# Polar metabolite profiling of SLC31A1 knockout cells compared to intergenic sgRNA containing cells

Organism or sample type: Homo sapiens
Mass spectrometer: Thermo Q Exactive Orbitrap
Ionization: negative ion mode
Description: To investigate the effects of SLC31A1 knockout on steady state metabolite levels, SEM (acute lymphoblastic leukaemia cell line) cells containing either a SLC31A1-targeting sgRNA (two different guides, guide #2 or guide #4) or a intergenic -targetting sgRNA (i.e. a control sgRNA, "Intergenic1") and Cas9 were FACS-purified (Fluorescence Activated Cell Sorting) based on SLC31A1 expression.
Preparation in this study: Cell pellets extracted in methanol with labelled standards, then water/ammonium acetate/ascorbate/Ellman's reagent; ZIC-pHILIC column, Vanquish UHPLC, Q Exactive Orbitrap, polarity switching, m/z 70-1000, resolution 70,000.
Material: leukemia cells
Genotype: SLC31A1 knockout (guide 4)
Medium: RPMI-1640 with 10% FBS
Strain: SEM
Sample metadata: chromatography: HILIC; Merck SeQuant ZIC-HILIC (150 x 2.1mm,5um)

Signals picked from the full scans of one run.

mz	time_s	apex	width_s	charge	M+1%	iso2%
168.984	125	7.1e5	27	-	-	-
214.018	125	6.8e5	7	-	-	-
208.025	125	5.3e5	15	1	14	-
353.052	125	3.0e5	9	-	-	-
448.307	125	2.3e5	15	-	-	-
168.030	125	2.3e5	8	-	-	-
465.019	125	1.8e5	9	-	-	-
209.009	126	1.4e6	9	1	9	-
197.996	126	1.2e6	8	1	8	33
180.030	126	8.6e5	8	1	11	-
136.040	126	5.0e5	9	-	-	-
154.006	126	4.0e5	6	-	-	-
224.039	126	3.1e5	8	-	-	-
375.145	126	2.6e5	12	-	-	-
177.056	126	1.9e5	12	-	-	-
268.028	126	1.7e5	7	-	-	-
393.981	128	1.0e6	8	1	16	-
250.054	128	6.2e5	8	1	15	-
596.962	128	2.8e5	12	1	26	-
289.932	128	2.2e5	7	-	-	-
881.063	128	2.1e5	8	1	68	-
269.030	128	1.8e5	17	-	-	-
129.092	129	2.4e6	8	1	7	-
457.053	129	2.3e6	9	1	24	8
413.064	129	4.9e5	10	1	30	-
194.906	129	3.0e5	13	-	-	-
259.046	129	2.9e5	15	-	-	-
517.989	129	2.7e5	13	-	-	-
153.019	129	2.5e5	9	-	-	-
366.063	129	2.4e5	14	-	-	-
184.017	129	2.3e5	6	-	-	-
331.192	129	2.2e5	22	-	-	-
187.007	129	1.8e5	6	-	-	-
223.025	130	6.6e5	10	-	-	-
224.057	130	6.4e5	9	-	-	-
312.055	130	2.8e5	7	-	-	-
212.057	130	2.5e5	10	-	-	-
295.046	130	2.3e5	15	-	-	-
335.223	130	1.9e5	15	-	-	-
435.033	130	1.8e5	8	-	-	-
297.895	130	1.8e5	9	-	-	-
147.020	131	1.3e6	3	-	-	-
297.062	131	5.6e5	8	1	21	-
295.898	131	5.5e5	9	-	-	-
297.025	132	7.4e5	12	1	15	-
228.160	132	3.0e5	7	-	-	-
449.048	132	2.7e5	9	-	-	-
577.028	132	2.6e5	5	-	-	-
145.087	132	2.5e5	7	-	-	-
681.047	132	2.2e5	7	-	-	-
122.007	133	2.1e6	5	-	-	-
210.041	133	1.7e6	7	1	11	-
195.030	133	3.2e5	12	-	-	-
253.035	133	2.0e5	16	-	-	-
166.051	135	5.6e5	9	-	-	-
561.970	135	5.1e5	10	1	33	-
207.012	135	3.7e5	6	-	-	-
93.034	135	2.9e5	14	-	-	-
226.036	135	2.5e5	8	-	-	-
349.202	135	2.3e5	7	-	-	-
185.028	135	2.2e5	8	-	-	-
157.087	135	2.2e5	8	-	-	-
318.986	135	2.0e5	8	-	-	-
129.056	136	1.4e6	14	-	-	-
125.988	136	1.3e6	3	-	-	-
122.002	136	5.1e5	7	-	-	-
212.020	136	5.0e5	9	-	-	-
241.035	136	3.8e5	10	-	-	-
261.061	136	3.6e5	9	-	-	-
529.996	136	3.5e5	7	-	-	-
211.025	136	3.3e5	13	-	-	-
181.014	136	2.4e5	7	-	-	-
443.038	136	2.4e5	7	-	-	-
334.050	136	2.3e5	5	-	-	-
277.056	136	2.2e5	10	-	-	-
183.103	136	2.1e5	7	-	-	-
150.019	136	2.1e5	12	-	-	-
126.996	138	1.4e6	10	-	-	-
201.973	138	8.2e5	12	-	-	-
140.035	138	5.7e5	12	-	-	-
128.993	138	4.4e5	12	-	-	-
106.041	138	2.7e5	7	-	-	-
199.009	138	2.6e5	6	-	-	-
107.036	138	2.4e5	9	-	-	-
123.009	138	2.3e5	12	-	-	-
121.052	138	1.9e5	8	-	-	-
132.057	138	1.8e5	25	-	-	-
141.983	139	2.3e6	12	1	6	33
125.988	139	1.6e6	10	1	6	31
178.984	139	7.5e5	10	-	-	-
166.014	139	2.3e5	30	-	-	-
169.014	140	6.6e5	12	-	-	-
169.098	140	2.6e5	113	-	-	-
200.979	140	2.3e5	13	-	-	-
196.025	141	6.7e5	13	-	-	-
197.012	141	4.5e5	9	-	-	-
238.036	141	3.9e5	16	-	-	-
312.996	141	2.5e5	21	-	-	-
198.041	141	2.4e5	14	-	-	-
123.009	141	2.2e5	9	-	-	-
